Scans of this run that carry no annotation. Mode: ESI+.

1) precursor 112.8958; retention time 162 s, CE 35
BEGIN PEAKS
    peak 61.413 23.9
    peak 89.522 24.4
    peak 112.896 100.0
END PEAKS

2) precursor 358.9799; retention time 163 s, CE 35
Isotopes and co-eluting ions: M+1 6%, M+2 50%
BEGIN PEAKS
    peak 59.991 10.5
    peak 61.950 8.2
    peak 88.022 52.1
    peak 108.136 9.5
    peak 108.890 8.3
    peak 114.894 84.8
    peak 116.053 100.0
    peak 200.140 10.9
    peak 229.973 20.6
    peak 358.981 49.7
END PEAKS

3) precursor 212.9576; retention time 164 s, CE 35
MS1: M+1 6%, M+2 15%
BEGIN PEAKS
    peak 53.129 90.0
    peak 54.030 77.9
    peak 54.066 81.8
    peak 57.788 82.4
    peak 57.844 76.9
    peak 57.866 89.0
    peak 68.699 82.5
    peak 71.108 86.7
    peak 72.613 100.0
    peak 76.803 85.2
END PEAKS

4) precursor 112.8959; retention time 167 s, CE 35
BEGIN PEAKS
    peak 52.189 24.2
    peak 58.318 26.2
    peak 61.138 27.2
    peak 91.900 29.9
    peak 92.669 29.3
    peak 112.896 100.0
END PEAKS

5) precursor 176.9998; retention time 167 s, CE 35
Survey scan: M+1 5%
BEGIN PEAKS
    peak 66.013 87.7
    peak 69.888 83.9
    peak 116.025 100.0
    peak 140.175 88.7
END PEAKS

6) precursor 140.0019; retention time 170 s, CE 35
BEGIN PEAKS
    peak 56.407 66.4
    peak 57.177 60.9
    peak 69.034 100.0
    peak 73.253 63.8
    peak 88.313 56.0
    peak 96.657 58.8
    peak 133.863 55.5
END PEAKS

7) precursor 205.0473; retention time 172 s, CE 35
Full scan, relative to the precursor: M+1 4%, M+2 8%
BEGIN PEAKS
    peak 59.015 100.0
    peak 67.905 98.2
    peak 99.991 89.6
    peak 111.040 95.8
    peak 203.054 97.3
END PEAKS

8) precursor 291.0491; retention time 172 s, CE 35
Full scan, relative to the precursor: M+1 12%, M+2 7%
BEGIN PEAKS
    peak 59.871 6.7
    peak 74.745 5.7
    peak 90.536 6.3
    peak 110.497 6.5
    peak 114.894 6.1
    peak 124.479 6.0
    peak 147.536 5.8
    peak 175.002 100.0
    peak 184.343 5.6
    peak 291.050 21.3
END PEAKS

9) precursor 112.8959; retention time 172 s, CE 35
BEGIN PEAKS
    peak 53.301 19.0
    peak 58.697 20.8
    peak 64.805 17.9
    peak 70.628 17.3
    peak 76.420 18.3
    peak 90.964 22.3
    peak 112.896 100.0
END PEAKS

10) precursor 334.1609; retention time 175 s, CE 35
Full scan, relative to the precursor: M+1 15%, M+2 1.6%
BEGIN PEAKS
    peak 59.061 100.0
    peak 112.896 14.2
END PEAKS

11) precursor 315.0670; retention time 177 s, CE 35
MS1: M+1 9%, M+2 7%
BEGIN PEAKS
    peak 51.322 7.1
    peak 67.400 7.4
    peak 82.776 7.4
    peak 93.418 8.1
    peak 96.750 8.0
    peak 104.602 6.6
    peak 141.769 6.6
    peak 243.473 6.6
    peak 251.774 8.6
    peak 315.068 100.0
END PEAKS

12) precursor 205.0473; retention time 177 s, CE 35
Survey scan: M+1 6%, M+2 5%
BEGIN PEAKS
    peak 50.424 63.7
    peak 52.264 63.4
    peak 53.450 71.3
    peak 54.329 60.2
    peak 70.398 72.0
    peak 70.445 64.9
    peak 83.520 67.4
    peak 113.342 78.1
    peak 173.535 100.0
    peak 179.805 66.2
END PEAKS

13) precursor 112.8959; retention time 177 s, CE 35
BEGIN PEAKS
    peak 69.045 28.1
    peak 70.065 10.2
    peak 95.025 100.0
    peak 112.896 37.6
END PEAKS

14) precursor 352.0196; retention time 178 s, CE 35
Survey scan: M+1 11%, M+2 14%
BEGIN PEAKS
    peak 61.951 1.4
    peak 94.930 3.1
    peak 146.168 1.7
    peak 156.104 1.5
    peak 161.919 1.5
    peak 271.228 1.5
    peak 352.021 100.0
END PEAKS

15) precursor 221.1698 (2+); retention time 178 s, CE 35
BEGIN PEAKS
    peak 58.066 100.0
    peak 71.032 14.6
    peak 81.070 34.3
    peak 98.976 17.6
    peak 102.092 94.0
    peak 123.117 54.3
    peak 163.997 15.3
    peak 221.170 64.2
    peak 258.171 52.2
    peak 302.197 23.7
END PEAKS

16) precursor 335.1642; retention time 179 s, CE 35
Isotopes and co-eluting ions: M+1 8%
BEGIN PEAKS
    peak 57.921 1.1
    peak 59.061 100.0
    peak 60.056 4.3
    peak 60.058 5.0
    peak 60.064 16.9
    peak 70.065 1.2
    peak 112.896 4.7
    peak 271.326 1.1
END PEAKS

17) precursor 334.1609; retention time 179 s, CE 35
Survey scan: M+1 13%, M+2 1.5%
BEGIN PEAKS
    peak 59.061 100.0
    peak 112.896 1.4
END PEAKS

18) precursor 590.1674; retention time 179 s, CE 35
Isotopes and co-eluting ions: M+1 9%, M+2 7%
BEGIN PEAKS
    peak 314.065 100.0
    peak 315.068 65.4
    peak 316.064 2.4
END PEAKS

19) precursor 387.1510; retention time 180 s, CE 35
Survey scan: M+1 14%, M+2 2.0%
BEGIN PEAKS
    peak 95.024 1.1
    peak 112.051 100.0
    peak 173.550 1.2
END PEAKS

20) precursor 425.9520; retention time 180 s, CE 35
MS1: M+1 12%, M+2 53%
BEGIN PEAKS
    peak 57.999 2.3
    peak 65.892 2.3
    peak 106.059 2.4
    peak 112.896 5.3
    peak 130.017 2.3
    peak 134.820 2.1
    peak 223.189 2.7
    peak 314.065 9.1
    peak 315.068 3.2
    peak 352.021 100.0
END PEAKS

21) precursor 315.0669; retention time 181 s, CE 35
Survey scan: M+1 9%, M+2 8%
BEGIN PEAKS
    peak 59.081 9.2
    peak 59.083 7.3
    peak 61.976 7.3
    peak 90.011 7.0
    peak 98.858 7.7
    peak 301.187 7.7
    peak 315.068 100.0
END PEAKS

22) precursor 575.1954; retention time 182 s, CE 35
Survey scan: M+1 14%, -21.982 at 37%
BEGIN PEAKS
    peak 76.914 12.2
    peak 149.990 13.1
    peak 150.002 10.4
    peak 150.013 10.9
    peak 298.091 41.6
    peak 299.094 35.4
    peak 300.096 21.1
    peak 352.021 100.0
    peak 353.023 11.1
    peak 387.679 11.2
END PEAKS

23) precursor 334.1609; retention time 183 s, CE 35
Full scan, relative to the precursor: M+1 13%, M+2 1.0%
BEGIN PEAKS
    peak 59.061 100.0
    peak 70.065 2.8
    peak 112.896 8.9
END PEAKS

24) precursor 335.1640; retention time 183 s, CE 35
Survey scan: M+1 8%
BEGIN PEAKS
    peak 59.061 100.0
    peak 60.064 20.1
    peak 112.896 79.4
    peak 214.051 5.7
    peak 262.841 5.7
END PEAKS

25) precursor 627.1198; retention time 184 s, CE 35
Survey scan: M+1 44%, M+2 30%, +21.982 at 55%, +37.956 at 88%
BEGIN PEAKS
    peak 65.930 97.8
    peak 78.888 100.0
    peak 108.941 79.9
    peak 279.198 93.8
    peak 356.243 97.5
    peak 443.421 96.9
END PEAKS

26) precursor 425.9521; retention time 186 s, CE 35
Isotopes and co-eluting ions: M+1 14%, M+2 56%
BEGIN PEAKS
    peak 55.937 74.1
    peak 62.512 75.7
    peak 65.909 79.9
    peak 83.402 88.9
    peak 86.469 86.0
    peak 89.718 78.2
    peak 92.561 100.0
    peak 96.376 83.1
    peak 193.507 87.9
    peak 409.689 82.1
END PEAKS

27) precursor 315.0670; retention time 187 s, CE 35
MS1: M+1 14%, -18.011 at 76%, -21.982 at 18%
BEGIN PEAKS
    peak 50.026 100.0
    peak 73.886 95.8
    peak 78.962 75.2
    peak 146.971 90.0
    peak 177.997 90.8
    peak 240.892 80.8
    peak 298.086 81.8
END PEAKS

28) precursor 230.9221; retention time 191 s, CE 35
BEGIN PEAKS
    peak 64.038 76.0
    peak 65.959 71.1
    peak 72.081 100.0
    peak 98.054 85.9
    peak 118.836 73.4
    peak 131.887 73.4
    peak 149.997 95.9
END PEAKS

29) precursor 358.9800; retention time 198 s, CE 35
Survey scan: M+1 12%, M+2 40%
BEGIN PEAKS
    peak 59.991 9.9
    peak 65.941 8.0
    peak 82.964 7.0
    peak 86.097 17.2
    peak 88.022 39.3
    peak 112.896 8.7
    peak 116.053 100.0
    peak 225.885 7.1
    peak 229.974 12.5
    peak 358.981 43.7
END PEAKS

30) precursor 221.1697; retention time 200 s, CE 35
BEGIN PEAKS
    peak 58.065 100.0
    peak 81.070 82.0
    peak 82.058 43.0
    peak 86.893 43.5
    peak 98.976 60.7
    peak 102.092 97.7
    peak 123.117 61.0
END PEAKS

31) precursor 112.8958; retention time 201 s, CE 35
BEGIN PEAKS
    peak 95.024 100.0
    peak 112.896 44.1
END PEAKS

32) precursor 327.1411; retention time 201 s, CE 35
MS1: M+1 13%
BEGIN PEAKS
    peak 59.061 100.0
    peak 137.047 3.7
END PEAKS

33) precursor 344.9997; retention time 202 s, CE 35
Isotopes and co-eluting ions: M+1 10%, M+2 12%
BEGIN PEAKS
    peak 82.005 15.0
    peak 107.922 20.4
    peak 122.055 16.4
    peak 234.141 16.7
    peak 345.002 100.0
END PEAKS

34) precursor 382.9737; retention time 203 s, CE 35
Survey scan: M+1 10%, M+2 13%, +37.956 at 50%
BEGIN PEAKS
    peak 112.896 8.5
    peak 114.894 100.0
    peak 149.837 5.1
    peak 180.050 4.0
    peak 219.192 3.9
    peak 252.161 4.6
    peak 345.000 5.1
END PEAKS

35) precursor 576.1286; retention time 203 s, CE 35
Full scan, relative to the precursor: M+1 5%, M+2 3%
BEGIN PEAKS
    peak 86.087 1.6
    peak 119.880 1.5
    peak 145.058 1.6
    peak 153.823 1.5
    peak 166.792 1.8
    peak 175.003 9.6
    peak 307.045 100.0
    peak 308.048 54.0
    peak 313.346 1.6
END PEAKS

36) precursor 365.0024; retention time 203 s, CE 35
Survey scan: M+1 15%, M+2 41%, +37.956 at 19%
BEGIN PEAKS
    peak 52.909 19.8
    peak 66.093 18.9
    peak 82.932 18.3
    peak 85.002 16.4
    peak 96.922 100.0
    peak 118.994 19.4
    peak 149.161 17.2
    peak 183.103 16.8
    peak 307.044 86.7
    peak 329.027 45.4
END PEAKS

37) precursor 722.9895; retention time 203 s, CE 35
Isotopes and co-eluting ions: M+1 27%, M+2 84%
BEGIN PEAKS
    peak 112.896 6.5
    peak 147.134 2.7
    peak 175.002 8.4
    peak 264.153 2.4
    peak 277.275 2.8
    peak 307.045 100.0
    peak 345.001 29.5
    peak 392.730 2.4
    peak 418.935 20.1
    peak 651.039 5.6
END PEAKS

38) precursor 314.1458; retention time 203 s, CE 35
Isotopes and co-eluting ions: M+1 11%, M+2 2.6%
BEGIN PEAKS
    peak 97.029 1.9
    peak 136.062 1.8
    peak 137.046 100.0
END PEAKS

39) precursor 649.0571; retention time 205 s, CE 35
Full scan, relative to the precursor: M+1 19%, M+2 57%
BEGIN PEAKS
    peak 68.983 1.6
    peak 70.098 1.4
    peak 84.016 1.3
    peak 112.896 100.0
    peak 140.007 1.2
    peak 212.959 1.6
    peak 274.735 1.3
    peak 306.766 1.5
    peak 307.045 10.7
    peak 345.001 38.2
END PEAKS

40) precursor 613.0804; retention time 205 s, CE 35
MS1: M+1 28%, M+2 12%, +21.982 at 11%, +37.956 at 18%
BEGIN PEAKS
    peak 53.021 1.8
    peak 103.950 1.7
    peak 112.897 1.6
    peak 116.848 1.6
    peak 118.979 1.5
    peak 212.958 11.2
    peak 228.742 1.6
    peak 255.952 2.1
    peak 345.001 100.0
    peak 525.584 1.9
END PEAKS

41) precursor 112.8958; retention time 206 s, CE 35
BEGIN PEAKS
    peak 98.945 82.8
    peak 103.854 90.1
    peak 112.896 100.0
END PEAKS

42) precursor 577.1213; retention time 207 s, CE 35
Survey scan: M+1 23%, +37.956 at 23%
BEGIN PEAKS
    peak 62.054 3.3
    peak 175.002 4.4
    peak 177.001 10.5
    peak 307.045 36.2
    peak 308.049 33.7
    peak 309.043 100.0
    peak 310.368 3.4
    peak 330.110 3.8
    peak 434.192 3.8
    peak 487.776 3.5
END PEAKS

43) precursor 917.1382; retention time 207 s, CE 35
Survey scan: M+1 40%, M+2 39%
BEGIN PEAKS
    peak 112.896 100.0
    peak 132.933 2.3
    peak 136.109 2.3
    peak 196.194 2.1
    peak 307.045 14.5
    peak 345.001 78.5
    peak 349.677 2.2
    peak 380.977 22.6
    peak 448.493 2.7
    peak 570.864 2.2
END PEAKS

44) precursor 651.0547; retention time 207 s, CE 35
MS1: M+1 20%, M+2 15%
BEGIN PEAKS
    peak 112.896 15.8
    peak 114.894 100.0
    peak 119.114 4.4
    peak 202.160 4.2
    peak 212.958 6.0
    peak 307.044 8.4
    peak 345.001 89.9
    peak 347.000 11.8
    peak 582.752 3.8
    peak 617.201 4.1
END PEAKS

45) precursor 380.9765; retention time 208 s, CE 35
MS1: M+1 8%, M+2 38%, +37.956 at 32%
BEGIN PEAKS
    peak 103.082 1.8
    peak 112.051 1.9
    peak 112.896 100.0
    peak 137.046 6.3
    peak 146.134 1.7
    peak 162.128 2.0
    peak 190.123 3.4
    peak 307.044 4.0
    peak 345.001 5.3
    peak 377.124 1.7
END PEAKS

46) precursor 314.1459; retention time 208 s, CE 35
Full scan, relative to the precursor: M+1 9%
BEGIN PEAKS
    peak 97.029 2.6
    peak 136.062 5.7
    peak 137.046 100.0
END PEAKS

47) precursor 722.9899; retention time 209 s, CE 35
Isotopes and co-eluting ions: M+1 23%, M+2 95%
BEGIN PEAKS
    peak 86.112 3.1
    peak 112.896 6.4
    peak 175.002 7.2
    peak 307.045 100.0
    peak 345.001 39.8
    peak 418.934 23.9
    peak 493.907 3.0
    peak 518.413 3.5
    peak 617.392 3.0
    peak 651.038 4.1
END PEAKS

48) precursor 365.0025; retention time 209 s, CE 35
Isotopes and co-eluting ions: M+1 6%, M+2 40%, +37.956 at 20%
BEGIN PEAKS
    peak 66.002 16.9
    peak 96.922 100.0
    peak 112.145 16.0
    peak 149.966 14.1
    peak 149.987 15.2
    peak 149.999 22.3
    peak 166.180 15.6
    peak 300.797 15.5
    peak 307.045 80.7
    peak 329.029 19.1
END PEAKS

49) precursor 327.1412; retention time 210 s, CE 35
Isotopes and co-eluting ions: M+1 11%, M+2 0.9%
BEGIN PEAKS
    peak 59.061 100.0
    peak 137.046 4.3
END PEAKS

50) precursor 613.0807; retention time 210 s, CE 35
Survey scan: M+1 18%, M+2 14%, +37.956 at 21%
BEGIN PEAKS
    peak 59.088 1.6
    peak 59.991 1.4
    peak 84.864 1.4
    peak 212.958 7.2
    peak 255.819 1.5
    peak 345.001 100.0
    peak 361.325 1.5
    peak 372.691 1.5
    peak 577.103 1.8
END PEAKS

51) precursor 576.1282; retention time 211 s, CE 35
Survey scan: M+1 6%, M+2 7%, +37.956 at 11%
BEGIN PEAKS
    peak 74.978 1.4
    peak 95.899 1.4
    peak 175.002 11.4
    peak 176.006 2.7
    peak 182.876 1.4
    peak 255.749 1.4
    peak 307.045 100.0
    peak 308.048 57.1
    peak 309.043 2.0
    peak 354.937 1.3
END PEAKS

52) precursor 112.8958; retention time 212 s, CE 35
BEGIN PEAKS
    peak 69.045 81.9
    peak 95.093 83.5
    peak 110.055 87.2
    peak 112.896 100.0
END PEAKS

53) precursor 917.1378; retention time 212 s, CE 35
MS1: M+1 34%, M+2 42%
BEGIN PEAKS
    peak 112.896 100.0
    peak 148.859 2.2
    peak 212.958 4.8
    peak 307.045 12.4
    peak 345.001 78.2
    peak 380.978 23.8
    peak 388.011 2.3
    peak 405.352 2.3
    peak 613.081 3.1
    peak 617.228 2.6
END PEAKS

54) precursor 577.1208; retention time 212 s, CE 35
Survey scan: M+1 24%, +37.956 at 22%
BEGIN PEAKS
    peak 175.002 3.8
    peak 177.000 5.3
    peak 198.148 2.8
    peak 202.232 2.6
    peak 258.138 2.7
    peak 307.045 35.8
    peak 308.049 24.1
    peak 309.043 100.0
END PEAKS

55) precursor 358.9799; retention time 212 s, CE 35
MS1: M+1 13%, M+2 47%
BEGIN PEAKS
    peak 66.036 8.7
    peak 72.081 9.1
    peak 88.022 62.1
    peak 116.053 100.0
    peak 149.972 8.9
    peak 149.983 9.8
    peak 229.974 18.2
    peak 358.981 52.2
END PEAKS

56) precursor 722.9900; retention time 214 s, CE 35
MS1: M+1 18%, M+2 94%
BEGIN PEAKS
    peak 112.896 7.7
    peak 123.047 2.9
    peak 175.002 3.8
    peak 307.045 100.0
    peak 345.001 33.8
    peak 418.935 20.1
    peak 434.496 2.9
    peak 651.040 7.8
    peak 669.681 2.9
    peak 719.026 2.8
END PEAKS

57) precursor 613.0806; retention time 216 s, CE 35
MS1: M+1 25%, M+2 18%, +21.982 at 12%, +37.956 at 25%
BEGIN PEAKS
    peak 70.999 1.5
    peak 76.975 2.1
    peak 104.947 1.6
    peak 115.974 1.5
    peak 115.987 1.7
    peak 209.147 1.6
    peak 212.958 6.8
    peak 345.001 100.0
    peak 496.943 1.7
    peak 497.752 1.6
END PEAKS

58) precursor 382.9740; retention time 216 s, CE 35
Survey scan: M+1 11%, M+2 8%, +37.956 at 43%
BEGIN PEAKS
    peak 91.042 5.6
    peak 114.894 100.0
    peak 149.979 5.5
    peak 150.009 4.8
    peak 205.008 5.2
    peak 242.743 5.1
    peak 307.046 9.1
    peak 345.001 7.2
    peak 365.765 4.7
    peak 375.893 4.9
END PEAKS

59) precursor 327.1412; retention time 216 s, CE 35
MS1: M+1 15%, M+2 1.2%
BEGIN PEAKS
    peak 59.061 100.0
    peak 137.046 5.1
END PEAKS

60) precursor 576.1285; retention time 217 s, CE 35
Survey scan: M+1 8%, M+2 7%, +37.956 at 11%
BEGIN PEAKS
    peak 141.109 1.1
    peak 149.956 1.2
    peak 175.002 10.9
    peak 176.005 2.0
    peak 297.003 1.2
    peak 307.045 100.0
    peak 308.049 55.6
    peak 309.044 1.6
    peak 343.817 1.1
    peak 546.372 1.3
END PEAKS

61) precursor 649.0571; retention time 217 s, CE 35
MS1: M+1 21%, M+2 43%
BEGIN PEAKS
    peak 77.996 1.2
    peak 80.974 1.4
    peak 112.896 100.0
    peak 179.877 1.2
    peak 212.959 1.4
    peak 307.045 8.2
    peak 345.001 37.0
    peak 355.731 1.5
    peak 389.768 1.5
    peak 470.302 1.3
END PEAKS

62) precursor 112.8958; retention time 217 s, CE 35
BEGIN PEAKS
    peak 50.354 91.5
    peak 56.887 86.9
    peak 58.239 85.4
    peak 59.533 89.6
    peak 63.110 85.8
    peak 70.730 86.3
    peak 89.680 90.3
    peak 97.533 86.6
    peak 102.303 84.5
    peak 112.896 100.0
END PEAKS

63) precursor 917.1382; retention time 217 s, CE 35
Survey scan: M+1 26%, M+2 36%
BEGIN PEAKS
    peak 54.954 2.4
    peak 112.896 100.0
    peak 230.893 2.6
    peak 293.303 2.6
    peak 307.045 15.6
    peak 345.001 79.6
    peak 380.978 22.4
    peak 613.080 3.0
    peak 697.799 2.5
    peak 769.713 2.6
END PEAKS

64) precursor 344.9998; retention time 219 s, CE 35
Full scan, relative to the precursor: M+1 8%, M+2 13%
BEGIN PEAKS
    peak 50.006 12.5
    peak 212.958 28.7
    peak 279.909 15.0
    peak 345.001 100.0
END PEAKS

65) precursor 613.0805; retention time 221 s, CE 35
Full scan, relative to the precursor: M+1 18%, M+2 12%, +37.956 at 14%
BEGIN PEAKS
    peak 66.015 2.5
    peak 212.958 6.6
    peak 257.938 2.9
    peak 324.203 2.6
    peak 344.977 4.7
    peak 345.001 100.0
    peak 385.282 2.7
    peak 567.733 3.3
END PEAKS

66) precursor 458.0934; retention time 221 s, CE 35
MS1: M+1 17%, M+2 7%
BEGIN PEAKS
    peak 56.982 2.8
    peak 80.969 2.9
    peak 91.992 3.0
    peak 109.972 3.4
    peak 157.127 3.0
    peak 175.002 4.0
    peak 190.013 100.0
    peak 289.736 3.1
    peak 307.045 41.9
    peak 323.221 3.4
END PEAKS

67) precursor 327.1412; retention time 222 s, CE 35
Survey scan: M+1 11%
BEGIN PEAKS
    peak 59.061 100.0
    peak 137.046 4.0
END PEAKS

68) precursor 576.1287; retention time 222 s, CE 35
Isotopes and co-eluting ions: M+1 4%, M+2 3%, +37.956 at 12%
BEGIN PEAKS
    peak 90.114 3.8
    peak 175.002 7.1
    peak 176.006 4.2
    peak 223.251 3.8
    peak 265.828 3.8
    peak 307.045 100.0
    peak 308.048 61.5
    peak 356.121 4.2
    peak 397.942 4.6
    peak 405.803 4.2
END PEAKS

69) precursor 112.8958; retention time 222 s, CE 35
BEGIN PEAKS
    peak 51.269 62.3
    peak 53.498 63.2
    peak 57.818 67.2
    peak 64.317 65.4
    peak 66.022 63.4
    peak 75.543 79.1
    peak 75.767 76.2
    peak 80.749 72.7
    peak 95.548 74.3
    peak 112.896 100.0
END PEAKS

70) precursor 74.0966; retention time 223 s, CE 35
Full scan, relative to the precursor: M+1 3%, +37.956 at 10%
BEGIN PEAKS
    peak 63.219 4.1
    peak 74.097 100.0
END PEAKS

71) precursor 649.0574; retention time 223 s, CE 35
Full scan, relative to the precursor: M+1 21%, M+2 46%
BEGIN PEAKS
    peak 56.001 3.3
    peak 112.896 100.0
    peak 155.022 4.4
    peak 156.068 3.8
    peak 202.851 3.7
    peak 307.045 12.2
    peak 309.764 4.2
    peak 345.001 41.8
    peak 592.576 3.6
END PEAKS

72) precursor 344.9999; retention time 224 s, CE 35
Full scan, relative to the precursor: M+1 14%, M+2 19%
BEGIN PEAKS
    peak 69.063 30.0
    peak 72.081 37.2
    peak 96.930 30.7
    peak 110.080 27.9
    peak 112.896 48.7
    peak 155.896 30.8
    peak 345.000 100.0
END PEAKS

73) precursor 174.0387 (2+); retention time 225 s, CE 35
BEGIN PEAKS
    peak 55.993 16.7
    peak 70.422 16.1
    peak 121.372 16.4
    peak 132.081 21.6
    peak 149.961 17.1
    peak 149.980 17.6
    peak 150.000 16.9
    peak 174.039 100.0
    peak 216.676 18.1
    peak 260.320 15.9
END PEAKS

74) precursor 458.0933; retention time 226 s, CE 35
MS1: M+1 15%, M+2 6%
BEGIN PEAKS
    peak 71.030 5.2
    peak 130.946 5.4
    peak 175.003 5.1
    peak 190.013 100.0
    peak 211.206 5.7
    peak 248.738 5.9
    peak 296.968 6.7
    peak 304.926 6.1
    peak 307.045 38.3
    peak 325.937 7.1
END PEAKS

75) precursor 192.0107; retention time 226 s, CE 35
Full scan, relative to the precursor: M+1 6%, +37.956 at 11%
BEGIN PEAKS
    peak 91.054 100.0
    peak 93.099 54.3
    peak 101.982 58.6
    peak 103.863 57.3
    peak 144.090 66.9
    peak 149.988 57.6
    peak 149.998 69.8
END PEAKS

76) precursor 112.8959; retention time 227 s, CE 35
BEGIN PEAKS
    peak 51.637 38.4
    peak 52.335 35.3
    peak 56.109 39.5
    peak 56.887 35.7
    peak 60.432 30.7
    peak 67.591 34.2
    peak 68.094 39.2
    peak 100.181 34.8
    peak 102.657 35.9
    peak 112.896 100.0
END PEAKS

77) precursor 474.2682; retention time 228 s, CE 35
BEGIN PEAKS
    peak 50.018 33.9
    peak 50.039 28.1
    peak 59.061 74.4
    peak 99.044 33.6
    peak 108.079 30.3
    peak 112.896 63.0
    peak 190.013 100.0
    peak 407.358 33.9
    peak 420.809 28.4
    peak 427.386 30.0
END PEAKS

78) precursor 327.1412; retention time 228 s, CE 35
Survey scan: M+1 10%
BEGIN PEAKS
    peak 59.061 100.0
    peak 98.985 15.5
    peak 112.132 7.4
    peak 168.851 7.5
    peak 205.107 8.5
    peak 266.253 8.5
    peak 270.265 8.1
    peak 271.235 7.6
    peak 311.932 10.0
END PEAKS

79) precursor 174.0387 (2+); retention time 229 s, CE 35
BEGIN PEAKS
    peak 55.996 13.7
    peak 68.867 13.5
    peak 76.149 13.5
    peak 105.972 15.5
    peak 129.475 13.1
    peak 174.039 100.0
    peak 179.233 14.8
    peak 185.527 13.3
    peak 256.167 13.9
    peak 332.372 12.6
END PEAKS

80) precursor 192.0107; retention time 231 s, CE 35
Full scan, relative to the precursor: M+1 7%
BEGIN PEAKS
    peak 60.092 65.4
    peak 91.054 100.0
    peak 100.112 77.7
    peak 107.889 67.3
    peak 115.947 61.9
    peak 115.997 61.9
END PEAKS

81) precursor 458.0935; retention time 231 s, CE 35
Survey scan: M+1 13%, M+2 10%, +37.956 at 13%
BEGIN PEAKS
    peak 55.923 14.3
    peak 73.899 14.5
    peak 87.884 15.5
    peak 156.950 17.1
    peak 190.013 100.0
    peak 206.993 15.3
    peak 222.148 15.8
    peak 307.046 34.1
    peak 356.289 16.3
END PEAKS

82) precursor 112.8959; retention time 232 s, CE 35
BEGIN PEAKS
    peak 52.257 29.2
    peak 71.556 30.2
    peak 87.827 26.8
    peak 91.388 40.5
    peak 112.896 100.0
END PEAKS

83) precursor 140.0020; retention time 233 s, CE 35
BEGIN PEAKS
    peak 58.000 65.7
    peak 69.034 74.8
    peak 75.071 70.9
    peak 78.053 74.5
    peak 121.040 100.0
END PEAKS

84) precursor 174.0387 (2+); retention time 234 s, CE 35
BEGIN PEAKS
    peak 57.858 16.5
    peak 64.103 15.4
    peak 65.872 18.4
    peak 68.960 16.8
    peak 120.834 17.1
    peak 136.567 15.4
    peak 143.043 17.7
    peak 147.656 15.9
    peak 174.039 100.0
    peak 306.157 16.5
END PEAKS

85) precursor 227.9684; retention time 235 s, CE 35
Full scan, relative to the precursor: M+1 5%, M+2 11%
BEGIN PEAKS
    peak 61.978 78.2
    peak 145.832 79.3
    peak 150.049 100.0
    peak 150.056 89.6
    peak 166.168 76.8
END PEAKS

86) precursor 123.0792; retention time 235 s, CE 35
BEGIN PEAKS
    peak 65.947 34.4
    peak 69.015 30.5
    peak 80.050 100.0
    peak 82.053 83.0
END PEAKS

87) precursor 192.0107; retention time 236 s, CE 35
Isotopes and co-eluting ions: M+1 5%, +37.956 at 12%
BEGIN PEAKS
    peak 50.002 80.9
    peak 52.031 89.9
    peak 57.946 71.6
    peak 73.967 80.3
    peak 77.016 77.7
    peak 91.055 100.0
END PEAKS

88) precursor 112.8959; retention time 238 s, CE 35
BEGIN PEAKS
    peak 50.600 35.9
    peak 55.816 33.0
    peak 58.201 31.7
    peak 61.627 35.4
    peak 63.960 31.0
    peak 73.192 33.1
    peak 112.896 100.0
END PEAKS

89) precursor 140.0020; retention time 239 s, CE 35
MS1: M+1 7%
BEGIN PEAKS
    peak 55.934 29.9
    peak 69.034 38.1
    peak 93.045 86.9
    peak 121.040 100.0
END PEAKS

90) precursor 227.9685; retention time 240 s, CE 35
BEGIN PEAKS
    peak 56.923 100.0
    peak 58.077 82.6
    peak 84.081 81.5
    peak 90.984 72.6
END PEAKS

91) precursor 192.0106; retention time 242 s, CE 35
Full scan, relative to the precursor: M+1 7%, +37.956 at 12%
BEGIN PEAKS
    peak 54.702 82.1
    peak 57.259 82.8
    peak 60.289 79.4
    peak 63.059 95.9
    peak 76.262 82.1
    peak 82.222 88.3
    peak 91.054 100.0
    peak 93.001 96.5
    peak 99.601 78.9
    peak 115.621 81.0
END PEAKS

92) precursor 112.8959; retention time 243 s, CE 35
BEGIN PEAKS
    peak 53.016 22.7
    peak 112.896 100.0
END PEAKS

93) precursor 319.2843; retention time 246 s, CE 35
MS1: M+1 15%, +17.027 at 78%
BEGIN PEAKS
    peak 59.049 17.9
    peak 60.079 11.6
    peak 66.057 12.6
    peak 72.942 12.1
    peak 112.896 100.0
    peak 186.918 12.7
    peak 193.135 11.7
    peak 226.766 12.4
    peak 271.230 13.6
    peak 313.002 14.2
END PEAKS

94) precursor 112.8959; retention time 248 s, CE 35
BEGIN PEAKS
    peak 55.937 20.2
    peak 112.896 100.0
END PEAKS

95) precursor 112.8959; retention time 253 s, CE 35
BEGIN PEAKS
    peak 92.881 17.7
    peak 95.025 25.5
    peak 112.896 100.0
END PEAKS

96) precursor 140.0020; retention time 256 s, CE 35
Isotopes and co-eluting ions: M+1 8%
BEGIN PEAKS
    peak 76.897 51.6
    peak 93.045 100.0
    peak 117.006 64.8
    peak 121.040 75.6
END PEAKS

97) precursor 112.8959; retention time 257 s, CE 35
BEGIN PEAKS
    peak 55.011 22.8
    peak 112.896 100.0
END PEAKS

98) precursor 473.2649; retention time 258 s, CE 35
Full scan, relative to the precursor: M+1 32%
BEGIN PEAKS
    peak 59.061 100.0
    peak 112.896 34.4
    peak 114.893 28.7
    peak 117.951 14.9
    peak 149.977 20.0
    peak 149.994 17.6
    peak 434.507 17.9
END PEAKS

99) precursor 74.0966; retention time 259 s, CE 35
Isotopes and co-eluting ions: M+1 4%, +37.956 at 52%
BEGIN PEAKS
    peak 50.441 5.5
    peak 50.671 4.6
    peak 51.602 4.6
    peak 52.276 4.6
    peak 57.940 5.0
    peak 64.101 4.8
    peak 74.097 100.0
END PEAKS

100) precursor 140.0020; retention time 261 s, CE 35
BEGIN PEAKS
    peak 50.011 75.8
    peak 69.034 100.0
    peak 84.892 83.5
    peak 112.098 71.2
END PEAKS

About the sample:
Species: Vibrio cholerae
Instrument: Thermo Fusion Orbitrap
Material: bacterial cells
Strain: N16961 background
Method: hilic pos
Sample: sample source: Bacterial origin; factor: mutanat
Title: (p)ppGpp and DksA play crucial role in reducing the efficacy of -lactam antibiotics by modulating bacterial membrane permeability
